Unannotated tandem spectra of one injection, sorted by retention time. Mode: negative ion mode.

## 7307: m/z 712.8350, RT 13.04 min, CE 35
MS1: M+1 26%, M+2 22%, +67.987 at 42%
136.904 [15]
142.030 [12]
165.117 [13]
174.956 [78]
184.082 [13]
304.914 [100]
331.317 [14]
372.901 [32]
508.878 [17]
682.322 [17]

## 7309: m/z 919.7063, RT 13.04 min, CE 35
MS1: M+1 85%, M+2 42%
610.507 [2]
628.522 [2]
741.604 [23]
742.607 [100]
874.703 [37]

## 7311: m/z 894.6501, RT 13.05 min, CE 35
111.901 [69]
129.993 [65]
398.924 [100]
603.636 [92]
637.032 [89]

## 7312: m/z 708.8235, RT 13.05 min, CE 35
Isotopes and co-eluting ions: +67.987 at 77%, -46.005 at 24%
164.927 [84]
174.956 [100]
232.914 [38]
276.269 [38]
378.923 [37]
444.468 [42]
470.168 [36]

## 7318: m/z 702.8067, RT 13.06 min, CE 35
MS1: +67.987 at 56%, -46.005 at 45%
96.860 [28]
99.947 [29]
107.062 [31]
164.800 [26]
164.927 [52]
167.834 [26]
174.956 [69]
175.921 [26]
180.821 [29]
294.886 [97]
304.915 [100]
381.355 [28]
430.862 [52]
449.716 [30]
485.440 [28]
527.308 [32]

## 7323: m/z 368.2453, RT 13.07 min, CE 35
85.113 [28]
106.997 [30]
124.046 [28]
224.076 [61]
264.034 [30]
265.014 [34]
296.097 [59]
324.092 [100]
360.758 [32]

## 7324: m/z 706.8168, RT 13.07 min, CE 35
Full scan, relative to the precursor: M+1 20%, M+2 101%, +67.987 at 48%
111.970 [19]
117.845 [20]
120.139 [18]
162.017 [20]
170.003 [20]
173.954 [21]
174.957 [65]
222.969 [22]
226.020 [20]
260.723 [24]
304.915 [86]
390.107 [23]
434.872 [100]
502.862 [37]

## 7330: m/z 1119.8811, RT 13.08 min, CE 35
139.989 [5]
216.806 [6]
239.878 [6]
292.318 [6]
362.985 [6]
363.855 [7]
382.457 [6]
445.229 [6]
689.327 [8]
941.781 [100]
1032.698 [7]
1055.869 [8]

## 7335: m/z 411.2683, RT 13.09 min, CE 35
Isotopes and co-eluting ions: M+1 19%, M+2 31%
76.036 [68]
78.033 [74]
78.918 [100]
148.949 [91]
202.987 [89]
203.095 [73]
377.230 [71]
387.669 [96]

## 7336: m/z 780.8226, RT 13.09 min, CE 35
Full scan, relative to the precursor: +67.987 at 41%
92.094 [12]
103.064 [11]
114.145 [11]
116.104 [14]
145.061 [16]
168.097 [16]
174.955 [51]
206.820 [21]
208.081 [16]
210.181 [19]
239.298 [17]
304.912 [100]
313.092 [17]
372.898 [21]
402.270 [19]
430.241 [22]
440.888 [31]
611.766 [17]

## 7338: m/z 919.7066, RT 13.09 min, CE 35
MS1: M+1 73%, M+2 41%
610.510 [4]
741.605 [20]
742.607 [100]
874.703 [52]

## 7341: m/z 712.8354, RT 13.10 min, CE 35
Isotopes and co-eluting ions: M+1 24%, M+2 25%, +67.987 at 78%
84.077 [13]
106.871 [15]
107.047 [13]
145.101 [14]
154.124 [14]
174.948 [20]
174.956 [82]
289.782 [16]
304.915 [100]
372.901 [24]
440.889 [23]
544.632 [17]
577.906 [16]

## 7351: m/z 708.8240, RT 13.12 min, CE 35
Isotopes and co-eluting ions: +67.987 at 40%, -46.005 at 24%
81.107 [35]
106.975 [42]
126.058 [39]
164.927 [93]
174.956 [100]
220.890 [37]
259.258 [39]
331.045 [49]
368.889 [54]
370.950 [48]
408.948 [38]

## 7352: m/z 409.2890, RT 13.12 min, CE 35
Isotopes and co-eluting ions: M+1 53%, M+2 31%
79.155 [13]
79.249 [14]
147.272 [17]
147.290 [21]
147.299 [32]
147.307 [53]
147.318 [42]
147.327 [30]
147.336 [25]
147.343 [15]
147.353 [20]
173.404 [100]
187.334 [14]
235.564 [17]
259.713 [15]
318.428 [14]

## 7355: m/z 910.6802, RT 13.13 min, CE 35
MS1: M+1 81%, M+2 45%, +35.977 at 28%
101.941 [47]
106.930 [66]
112.903 [63]
114.044 [59]
168.171 [70]
194.111 [69]
252.210 [94]
279.907 [86]
310.232 [77]
507.578 [78]
595.675 [100]
628.257 [81]
776.482 [91]

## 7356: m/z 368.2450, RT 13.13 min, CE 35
76.904 [25]
100.130 [30]
103.931 [25]
128.098 [26]
199.045 [39]
224.076 [73]
296.098 [49]
324.091 [100]

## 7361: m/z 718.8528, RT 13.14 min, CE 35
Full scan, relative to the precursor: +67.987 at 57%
174.956 [100]
200.913 [19]
211.948 [20]
217.763 [20]
310.931 [29]
469.774 [19]
497.847 [21]
527.557 [22]
577.309 [26]
672.364 [28]

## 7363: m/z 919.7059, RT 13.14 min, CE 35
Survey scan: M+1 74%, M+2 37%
610.511 [3]
628.522 [2]
741.605 [23]
742.607 [100]
874.703 [40]

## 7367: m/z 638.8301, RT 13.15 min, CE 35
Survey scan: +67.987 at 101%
84.044 [18]
91.968 [17]
95.049 [19]
172.886 [18]
174.955 [79]
213.021 [20]
247.067 [17]
251.834 [16]
256.032 [20]
267.258 [17]
304.912 [100]
354.883 [21]
431.419 [18]
434.870 [81]
483.082 [18]
529.907 [23]

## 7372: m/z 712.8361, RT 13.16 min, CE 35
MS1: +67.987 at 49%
108.053 [13]
121.067 [13]
148.971 [13]
153.059 [14]
159.937 [13]
172.929 [16]
174.956 [70]
257.197 [13]
258.032 [15]
304.915 [100]
372.902 [31]
383.914 [13]
440.890 [34]
645.205 [17]
667.810 [17]

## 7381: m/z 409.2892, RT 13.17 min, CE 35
67.036 [100]
100.916 [88]
116.148 [96]
160.905 [95]
260.091 [87]
371.138 [97]
379.439 [99]

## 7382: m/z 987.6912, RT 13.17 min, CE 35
112.985 [3]
352.253 [2]
492.838 [2]
507.935 [2]
687.484 [3]
923.767 [4]
941.780 [100]

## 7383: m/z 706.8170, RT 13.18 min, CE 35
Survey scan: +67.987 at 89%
97.876 [24]
174.956 [73]
220.146 [26]
304.914 [100]
434.871 [43]
446.728 [28]
502.858 [27]

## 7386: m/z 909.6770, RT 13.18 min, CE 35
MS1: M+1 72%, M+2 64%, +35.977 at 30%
139.919 [71]
150.135 [65]
232.191 [87]
319.113 [95]
353.331 [93]
617.670 [98]
641.711 [96]
776.299 [100]
779.038 [95]

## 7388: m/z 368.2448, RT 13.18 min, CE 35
65.065 [26]
89.098 [32]
162.010 [27]
224.076 [60]
296.097 [53]
324.091 [100]

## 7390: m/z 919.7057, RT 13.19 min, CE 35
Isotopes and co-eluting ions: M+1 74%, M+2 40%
610.511 [2]
741.604 [21]
742.607 [100]
874.703 [37]

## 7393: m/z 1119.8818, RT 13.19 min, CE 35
155.054 [6]
155.192 [6]
174.152 [6]
202.012 [6]
208.828 [6]
263.006 [7]
346.133 [6]
407.717 [7]
459.975 [6]
461.006 [7]
514.551 [7]
672.036 [7]
688.004 [7]
695.102 [7]
717.490 [6]
876.170 [7]
941.780 [100]
1055.857 [9]

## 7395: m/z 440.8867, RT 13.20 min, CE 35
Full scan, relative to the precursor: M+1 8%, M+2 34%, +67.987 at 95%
146.960 [35]
174.955 [100]
187.824 [5]
197.165 [4]
295.034 [3]
304.912 [91]
312.320 [3]

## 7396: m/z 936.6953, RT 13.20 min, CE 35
103.939 [49]
106.967 [79]
198.171 [75]
211.951 [90]
218.234 [78]
233.267 [72]
365.167 [91]
506.053 [100]

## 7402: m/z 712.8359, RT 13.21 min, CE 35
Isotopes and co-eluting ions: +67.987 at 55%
174.956 [52]
189.800 [9]
253.096 [8]
279.936 [9]
304.915 [100]
331.287 [9]
385.369 [10]
433.697 [11]
440.890 [17]
458.025 [9]
678.448 [10]

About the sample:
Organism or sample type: Homo sapiens
Mass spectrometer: Obitrap ID-X Tribrid
Clinical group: deceased body donor
Material: tibial bone
Decomposition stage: Fresh
Time: 2-10 days (fresh, pre-placement)
Method: HILIC, negative ESI, metabolomics
Data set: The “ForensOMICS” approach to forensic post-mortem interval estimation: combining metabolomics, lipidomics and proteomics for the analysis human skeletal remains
